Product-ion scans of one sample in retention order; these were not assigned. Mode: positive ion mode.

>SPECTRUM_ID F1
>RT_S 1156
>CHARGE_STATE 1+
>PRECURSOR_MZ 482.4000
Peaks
465.3832[100]
464.3403[17]
426.2698[6]
341.2665[5]
104.0764[30]
END

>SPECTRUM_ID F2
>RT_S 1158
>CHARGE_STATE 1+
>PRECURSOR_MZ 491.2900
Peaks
473.2880[71]
455.2896[19]
447.3238[14]
435.2038[100]
417.2356[24]
399.1848[3]
391.2257[3]
239.1223[26]
221.1220[38]
193.1218[17]
183.0616[9]
END

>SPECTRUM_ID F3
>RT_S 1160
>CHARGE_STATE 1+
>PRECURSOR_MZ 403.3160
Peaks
385.2205[35]
347.1517[13]
343.1603[7]
333.2102[100]
329.1527[4]
321.1924[5]
315.1971[46]
311.1990[4]
303.2123[9]
251.1341[28]
143.0353[3]
END

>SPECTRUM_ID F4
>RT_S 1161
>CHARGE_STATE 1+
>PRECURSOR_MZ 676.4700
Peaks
676.4628[9]
659.3886[83]
658.3328[16]
641.4720[26]
603.3708[100]
602.4280[38]
601.4989[6]
585.3776[15]
564.2692[23]
563.3247[5]
547.2957[56]
546.2806[53]
545.3185[10]
184.0146[16]
END

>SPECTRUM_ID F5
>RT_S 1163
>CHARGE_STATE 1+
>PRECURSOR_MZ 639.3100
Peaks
583.2043[65]
582.3165[100]
581.5010[18]
527.2987[5]
526.2359[3]
END

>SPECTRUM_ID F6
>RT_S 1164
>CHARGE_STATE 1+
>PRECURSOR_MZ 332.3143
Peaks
315.3160[7]
314.2796[88]
313.2885[7]
296.2868[5]
288.2307[3]
285.2726[3]
284.2638[99]
276.2112[4]
275.2047[3]
270.3000[6]
261.1272[4]
122.0251[100]
118.1092[5]
74.0631[6]
END

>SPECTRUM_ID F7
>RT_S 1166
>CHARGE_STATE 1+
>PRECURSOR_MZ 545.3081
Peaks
528.3852[100]
527.3156[87]
517.2991[9]
489.2448[34]
485.3173[14]
471.2399[11]
433.1635[4]
323.1330[4]
309.1435[6]
291.1913[3]
253.1523[6]
235.0167[6]
209.0812[4]
183.0434[4]
END

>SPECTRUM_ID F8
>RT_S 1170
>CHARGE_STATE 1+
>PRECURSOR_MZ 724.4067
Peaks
707.4718[37]
706.4638[51]
692.4152[5]
690.5599[9]
688.4254[5]
681.6323[5]
680.3866[4]
675.4316[5]
668.4009[7]
664.5379[6]
637.4227[14]
600.5049[5]
364.2263[100]
361.2725[27]
END

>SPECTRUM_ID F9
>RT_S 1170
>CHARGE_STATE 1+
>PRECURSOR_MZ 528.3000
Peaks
528.2924[10]
472.1985[32]
471.2276[100]
470.1735[5]
366.1964[15]
365.1914[58]
305.1616[13]
287.1541[5]
249.0865[9]
231.0864[6]
205.0896[6]
201.0437[5]
163.0765[9]
159.0499[5]
END

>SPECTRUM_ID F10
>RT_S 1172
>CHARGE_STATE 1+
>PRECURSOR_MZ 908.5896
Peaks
891.6183[52]
890.5808[100]
873.5901[10]
872.7679[29]
863.5357[13]
852.5159[27]
848.8660[16]
779.5268[10]
741.4442[11]
650.6291[14]
648.6168[25]
552.2143[11]
506.2975[12]
272.2480[21]
END

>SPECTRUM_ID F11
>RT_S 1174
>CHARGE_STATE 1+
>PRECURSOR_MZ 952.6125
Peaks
935.7075[63]
934.6497[100]
917.5825[29]
916.6542[17]
906.9092[35]
897.6015[20]
867.6329[26]
865.4832[16]
805.9472[12]
756.5519[12]
693.6490[15]
672.5373[13]
543.3253[13]
503.9268[14]
END

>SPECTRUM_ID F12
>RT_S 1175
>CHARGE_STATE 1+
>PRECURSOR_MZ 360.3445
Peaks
360.3422[100]
343.2751[2]
342.2640[17]
324.3046[2]
304.2472[47]
299.3011[2]
298.2766[37]
255.2420[4]
227.2165[2]
122.0711[3]
END

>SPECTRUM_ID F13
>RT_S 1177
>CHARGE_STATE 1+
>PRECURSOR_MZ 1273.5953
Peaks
1255.5283[4]
637.3144[100]
581.2450[42]
525.2855[13]
END

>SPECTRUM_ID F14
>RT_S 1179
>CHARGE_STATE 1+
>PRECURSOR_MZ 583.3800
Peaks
527.2976[9]
527.1838[35]
526.1812[8]
471.1208[8]
470.1182[4]
395.0895[8]
394.0873[8]
393.0838[3]
339.0266[6]
338.0253[7]
337.0223[4]
219.1731[100]
163.1108[7]
END

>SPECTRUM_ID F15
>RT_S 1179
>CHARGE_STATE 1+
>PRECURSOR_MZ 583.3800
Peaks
527.2214[59]
526.2149[10]
219.1247[100]
END

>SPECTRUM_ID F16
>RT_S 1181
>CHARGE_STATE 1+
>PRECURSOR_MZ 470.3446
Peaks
453.3298[5]
452.3423[100]
451.3689[3]
415.0558[3]
414.0685[29]
413.0599[7]
316.3084[3]
288.1971[7]
270.2418[50]
END

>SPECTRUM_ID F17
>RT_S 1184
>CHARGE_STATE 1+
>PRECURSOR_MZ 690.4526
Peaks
681.7520[16]
673.3381[16]
672.3142[10]
655.4726[9]
617.2740[97]
599.3646[26]
561.2907[100]
543.2484[9]
505.2513[10]
END

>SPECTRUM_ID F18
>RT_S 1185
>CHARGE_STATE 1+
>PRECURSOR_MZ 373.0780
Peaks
357.0832[7]
355.2153[12]
327.2186[100]
317.1702[5]
303.2166[14]
END

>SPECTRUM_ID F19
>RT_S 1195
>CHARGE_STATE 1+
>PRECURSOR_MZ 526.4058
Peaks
509.3502[12]
508.3090[22]
471.1502[8]
470.1081[20]
469.0606[5]
385.2354[21]
365.1322[3]
345.1522[4]
344.1494[100]
326.1446[8]
267.0940[5]
211.0222[6]
END

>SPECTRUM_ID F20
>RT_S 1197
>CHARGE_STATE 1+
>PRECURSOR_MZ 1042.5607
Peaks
1025.5089[12]
927.4935[5]
909.5831[4]
857.4739[36]
777.4391[100]
573.3089[12]
493.2755[47]
289.2283[17]
END

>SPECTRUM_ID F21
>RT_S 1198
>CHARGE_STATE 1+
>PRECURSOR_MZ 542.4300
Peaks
525.3810[15]
524.3814[10]
523.4860[8]
493.4155[6]
367.1606[6]
360.2227[40]
359.2169[99]
358.2198[58]
283.1472[29]
282.1425[100]
281.1469[81]
197.0764[7]
196.0813[39]
195.0789[51]
END

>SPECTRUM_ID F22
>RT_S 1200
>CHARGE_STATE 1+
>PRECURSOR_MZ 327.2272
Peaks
310.1883[7]
309.2149[100]
299.2545[23]
291.2874[11]
285.2090[13]
281.2113[15]
271.0824[68]
267.0588[10]
253.0707[7]
251.0162[40]
211.1385[7]
177.0076[8]
135.0411[10]
133.0414[10]
END

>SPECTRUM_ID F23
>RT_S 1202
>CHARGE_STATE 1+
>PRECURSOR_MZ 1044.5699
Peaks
1027.6689[31]
1026.6674[10]
929.6006[12]
859.5710[38]
858.4799[19]
779.4506[100]
778.4543[66]
777.4696[14]
574.4116[12]
495.3253[30]
494.2448[55]
493.2681[26]
290.1938[19]
289.2327[19]
END

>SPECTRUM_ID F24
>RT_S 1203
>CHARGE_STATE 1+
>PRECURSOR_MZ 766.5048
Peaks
749.4902[85]
748.4538[16]
731.5176[4]
706.5993[36]
705.9236[6]
625.5462[27]
335.2982[6]
309.0320[6]
291.1721[10]
221.1171[5]
184.0234[5]
177.0238[100]
END

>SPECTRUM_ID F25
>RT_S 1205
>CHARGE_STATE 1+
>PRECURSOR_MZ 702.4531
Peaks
617.8351[4]
595.9043[3]
555.2907[10]
519.3646[9]
499.2312[24]
443.1678[100]
415.1747[16]
351.1793[27]
339.2880[19]
295.1161[100]
236.8163[3]
219.1715[8]
184.0725[60]
133.0856[6]
END

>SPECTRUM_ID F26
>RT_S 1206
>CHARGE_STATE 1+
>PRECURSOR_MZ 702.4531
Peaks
685.5008[11]
684.4478[11]
667.4937[4]
643.4178[8]
629.1959[4]
611.3991[5]
573.2433[100]
555.2787[42]
517.1907[68]
499.2291[9]
461.1279[17]
443.1573[3]
364.2267[13]
339.2232[3]
END

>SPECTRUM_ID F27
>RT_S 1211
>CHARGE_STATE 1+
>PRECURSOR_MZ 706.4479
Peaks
689.5496[28]
688.4822[36]
671.4150[17]
670.5522[5]
646.5544[4]
633.4550[16]
615.4333[12]
580.4688[5]
577.2602[39]
565.4453[6]
559.2582[13]
521.4210[10]
184.9612[8]
184.0234[100]
END

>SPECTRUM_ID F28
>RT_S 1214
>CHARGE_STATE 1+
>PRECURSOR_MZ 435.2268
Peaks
417.2432[13]
379.1784[100]
361.1676[25]
323.0973[18]
305.0828[4]
END

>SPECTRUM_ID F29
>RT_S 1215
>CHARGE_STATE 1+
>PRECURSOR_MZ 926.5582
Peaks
909.5437[73]
908.7383[23]
891.5483[67]
882.3418[5]
853.5926[100]
852.3333[5]
835.5709[54]
817.7106[5]
777.5437[7]
741.4359[12]
689.6917[5]
666.5914[27]
665.8395[6]
493.3617[7]
END

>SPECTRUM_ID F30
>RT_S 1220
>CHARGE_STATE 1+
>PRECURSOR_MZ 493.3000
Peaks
476.3183[7]
475.3091[5]
437.2393[100]
436.2476[32]
419.2234[3]
381.1563[5]
380.1590[3]
325.1540[3]
324.1753[4]
184.0115[19]
END

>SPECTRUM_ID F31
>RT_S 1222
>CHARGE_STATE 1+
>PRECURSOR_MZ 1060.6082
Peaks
1043.6534[25]
1042.6869[4]
1032.9528[4]
1025.7404[5]
833.5709[100]
819.4722[80]
777.3977[6]
609.3326[6]
549.4163[23]
535.3446[22]
327.1920[5]
265.1739[7]
251.1415[5]
END

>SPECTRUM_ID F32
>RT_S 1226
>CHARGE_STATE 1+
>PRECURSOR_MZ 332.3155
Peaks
315.2444[7]
314.2672[73]
313.2325[8]
296.3129[7]
285.1560[6]
284.2721[86]
276.1335[7]
270.2420[13]
261.2444[5]
240.2381[21]
236.1804[8]
122.0513[100]
91.0778[5]
74.0685[7]
END

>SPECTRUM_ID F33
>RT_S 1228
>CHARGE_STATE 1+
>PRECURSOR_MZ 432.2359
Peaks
415.2253[100]
414.2499[50]
413.3557[10]
404.3244[14]
403.3021[17]
376.2114[55]
375.2553[34]
362.2491[9]
361.2120[29]
349.2514[9]
322.9221[15]
320.9180[22]
289.0963[32]
279.1218[26]
END

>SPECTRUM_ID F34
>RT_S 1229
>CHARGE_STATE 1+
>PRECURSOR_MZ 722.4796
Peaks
705.4649[54]
704.4910[8]
662.5039[15]
335.2986[4]
291.2870[7]
177.0109[100]
END

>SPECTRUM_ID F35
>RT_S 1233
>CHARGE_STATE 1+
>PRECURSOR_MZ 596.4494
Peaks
579.3571[3]
578.4006[8]
414.2418[25]
337.1825[100]
293.1120[3]
281.0834[20]
237.0589[6]
140.9924[3]
END

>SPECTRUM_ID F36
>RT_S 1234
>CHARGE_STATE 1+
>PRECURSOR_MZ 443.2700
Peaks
426.2450[6]
425.2695[37]
424.2563[6]
415.2095[4]
388.1906[16]
387.1868[100]
386.2106[6]
373.1323[3]
369.1700[6]
368.2384[4]
331.1153[4]
317.1874[3]
289.2201[3]
288.2478[9]
END

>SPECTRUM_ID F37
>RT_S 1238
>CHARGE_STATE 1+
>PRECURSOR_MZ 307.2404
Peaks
289.2142[7]
251.8356[5]
251.0845[100]
201.1438[55]
195.1042[15]
145.0838[17]
END

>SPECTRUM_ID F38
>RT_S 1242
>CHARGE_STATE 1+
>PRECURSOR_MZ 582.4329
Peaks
565.4148[7]
564.3757[100]
527.2094[6]
526.2065[31]
525.1626[6]
497.4232[6]
496.4010[43]
477.3075[9]
400.2071[3]
397.3410[21]
323.1612[5]
322.2423[6]
281.0909[11]
195.1215[4]
END

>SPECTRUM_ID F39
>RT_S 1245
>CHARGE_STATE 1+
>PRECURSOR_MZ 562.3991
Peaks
545.3959[56]
544.3704[100]
527.3536[18]
518.4241[10]
506.3850[11]
503.3204[21]
475.2004[13]
421.3017[11]
390.2622[35]
380.1955[46]
364.3654[12]
353.3900[21]
352.3392[15]
303.1197[43]
END

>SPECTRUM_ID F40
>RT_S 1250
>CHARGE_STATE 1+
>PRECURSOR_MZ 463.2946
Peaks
445.2739[54]
407.2373[100]
389.1987[62]
351.1646[5]
END

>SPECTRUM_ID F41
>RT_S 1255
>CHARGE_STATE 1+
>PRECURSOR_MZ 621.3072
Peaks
566.2501[16]
565.2734[100]
END

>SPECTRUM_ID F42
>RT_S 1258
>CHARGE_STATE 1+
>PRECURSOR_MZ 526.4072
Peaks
526.4135[100]
509.3527[36]
508.3301[64]
507.3466[6]
482.3943[13]
478.3800[9]
470.2044[11]
385.2450[38]
383.1637[7]
344.1483[35]
341.3369[8]
267.0973[26]
211.9902[6]
211.0136[58]
END

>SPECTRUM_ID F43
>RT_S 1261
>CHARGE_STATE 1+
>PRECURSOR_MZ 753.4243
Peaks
736.3422[46]
735.3539[38]
718.4785[6]
717.5023[8]
707.4061[4]
655.6527[10]
612.5074[5]
393.2798[18]
392.2397[22]
379.4249[100]
364.2646[5]
362.2946[6]
361.3392[37]
339.9791[15]
END

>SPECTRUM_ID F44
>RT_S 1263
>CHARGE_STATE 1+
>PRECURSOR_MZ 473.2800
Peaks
455.2986[26]
417.2299[27]
399.2269[9]
389.2505[100]
323.1306[6]
311.1441[32]
163.1207[3]
END

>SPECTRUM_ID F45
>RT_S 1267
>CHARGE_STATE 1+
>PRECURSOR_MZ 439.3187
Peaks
422.2923[9]
421.2748[56]
420.2914[19]
411.2530[6]
403.3230[10]
401.3617[7]
384.2046[9]
383.2257[100]
365.1958[61]
353.2357[16]
327.2298[11]
285.2530[8]
284.2813[5]
233.0995[72]
END

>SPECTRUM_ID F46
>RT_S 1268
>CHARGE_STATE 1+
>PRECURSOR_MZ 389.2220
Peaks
372.1944[8]
371.2633[61]
370.3308[21]
361.2309[7]
353.2348[8]
343.2680[8]
333.1959[100]
332.2836[91]
315.1975[34]
314.3087[7]
299.3101[7]
298.2984[26]
270.3378[9]
129.0312[24]
END

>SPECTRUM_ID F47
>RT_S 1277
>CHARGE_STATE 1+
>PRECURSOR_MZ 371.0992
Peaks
355.0681[38]
315.1574[19]
313.1782[15]
299.0600[5]
288.1917[3]
285.0081[100]
281.8767[3]
268.9767[9]
266.9980[5]
91.0570[13]
END

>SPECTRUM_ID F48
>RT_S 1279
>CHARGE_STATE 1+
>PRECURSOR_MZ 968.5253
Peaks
951.5391[57]
950.5147[11]
933.6489[6]
857.4990[42]
835.4938[7]
817.5142[30]
759.4725[7]
703.4106[100]
573.3459[25]
493.4474[9]
475.3176[6]
419.2986[12]
289.2012[10]
266.9603[4]
END

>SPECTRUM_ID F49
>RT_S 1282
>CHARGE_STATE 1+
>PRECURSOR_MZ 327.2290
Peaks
310.2399[21]
309.2202[100]
308.2749[19]
299.2202[23]
298.2526[20]
291.2733[9]
285.2180[11]
283.1692[9]
281.1738[11]
271.1516[86]
250.9506[26]
245.1644[9]
215.0818[27]
135.0509[11]
END

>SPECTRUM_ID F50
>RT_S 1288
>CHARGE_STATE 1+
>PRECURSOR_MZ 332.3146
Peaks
332.3098[100]
315.2330[6]
314.2575[38]
313.2188[4]
296.2765[3]
288.2765[2]
284.2536[39]
276.2199[4]
275.1846[3]
271.3360[3]
270.2385[6]
261.2437[3]
240.2538[5]
122.0320[48]
END

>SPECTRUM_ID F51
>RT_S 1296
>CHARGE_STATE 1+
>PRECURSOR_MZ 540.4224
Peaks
540.4283[57]
523.4030[20]
522.3849[27]
492.4542[4]
358.1815[34]
304.2548[13]
286.2393[4]
281.1320[100]
270.2355[10]
237.1046[4]
225.0391[9]
195.0941[19]
167.0800[10]
115.0047[4]
END

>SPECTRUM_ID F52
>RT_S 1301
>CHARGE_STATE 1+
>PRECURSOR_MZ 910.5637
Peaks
893.5246[8]
892.4965[7]
875.6297[17]
837.4901[58]
819.4518[31]
781.3713[100]
763.3633[18]
725.3195[46]
707.3832[6]
650.5247[55]
649.4379[10]
628.5357[6]
509.2256[20]
282.9453[9]
END

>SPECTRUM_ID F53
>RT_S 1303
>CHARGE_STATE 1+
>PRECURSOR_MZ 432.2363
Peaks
415.2145[100]
414.3479[56]
413.3002[10]
386.3085[11]
385.3858[13]
376.2499[27]
361.2469[23]
322.8949[9]
320.9423[18]
279.1606[11]
273.1724[32]
172.1321[20]
171.0920[21]
147.0960[14]
END

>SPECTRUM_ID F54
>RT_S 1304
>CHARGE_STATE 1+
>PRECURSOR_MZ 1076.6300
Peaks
1059.6760[15]
1058.7827[8]
1041.6107[5]
973.4146[3]
835.5023[100]
834.5967[45]
833.6360[17]
551.3163[15]
550.3647[18]
549.4548[13]
265.2463[5]
END

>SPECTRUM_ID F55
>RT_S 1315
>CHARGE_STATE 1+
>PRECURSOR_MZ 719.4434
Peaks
656.4130[9]
600.3809[19]
590.1728[5]
544.3090[100]
534.2073[19]
516.2318[11]
488.2386[20]
478.1144[5]
368.1513[4]
END

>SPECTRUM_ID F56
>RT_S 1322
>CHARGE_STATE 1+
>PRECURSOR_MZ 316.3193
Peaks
316.3217[100]
299.3090[1]
298.2169[5]
270.2072[23]
260.2470[1]
106.1465[3]
END

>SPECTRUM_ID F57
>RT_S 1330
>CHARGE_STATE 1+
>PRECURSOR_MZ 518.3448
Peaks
507.7741[10]
501.3495[60]
500.4218[100]
499.5502[19]
483.3923[32]
472.2724[28]
462.3333[48]
461.2986[24]
459.2138[26]
445.2315[32]
443.3328[8]
399.2385[11]
389.2104[13]
262.2257[33]
END

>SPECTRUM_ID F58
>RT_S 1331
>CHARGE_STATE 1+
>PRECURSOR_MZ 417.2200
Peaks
399.2705[23]
389.2580[82]
375.1750[6]
361.1881[100]
347.1477[8]
323.1360[4]
311.1527[8]
297.1264[8]
129.0572[27]
121.0596[3]
119.0768[5]
END

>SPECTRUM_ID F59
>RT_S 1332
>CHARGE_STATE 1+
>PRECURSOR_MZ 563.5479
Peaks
546.3439[8]
545.3501[30]
528.3897[3]
527.3284[7]
507.3140[5]
493.2496[4]
282.2290[100]
265.1903[4]
END

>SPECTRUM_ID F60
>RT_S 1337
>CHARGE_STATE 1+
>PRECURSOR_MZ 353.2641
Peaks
336.3107[55]
335.2852[100]
325.1779[22]
318.3051[9]
317.2611[13]
309.1019[10]
307.3059[9]
297.1585[85]
287.2974[7]
283.1759[6]
279.2369[9]
271.1023[43]
241.1671[13]
203.1879[6]
END

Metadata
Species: Homo sapiens
Mass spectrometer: LTQ Orbitrap Velos
Preparation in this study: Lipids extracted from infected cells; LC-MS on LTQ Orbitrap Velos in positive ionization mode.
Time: 48 h post-infection
Dose: MOI 5
Method: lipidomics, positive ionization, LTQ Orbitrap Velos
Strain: 2B4
Treatment: mock infection
Material: cells
Study: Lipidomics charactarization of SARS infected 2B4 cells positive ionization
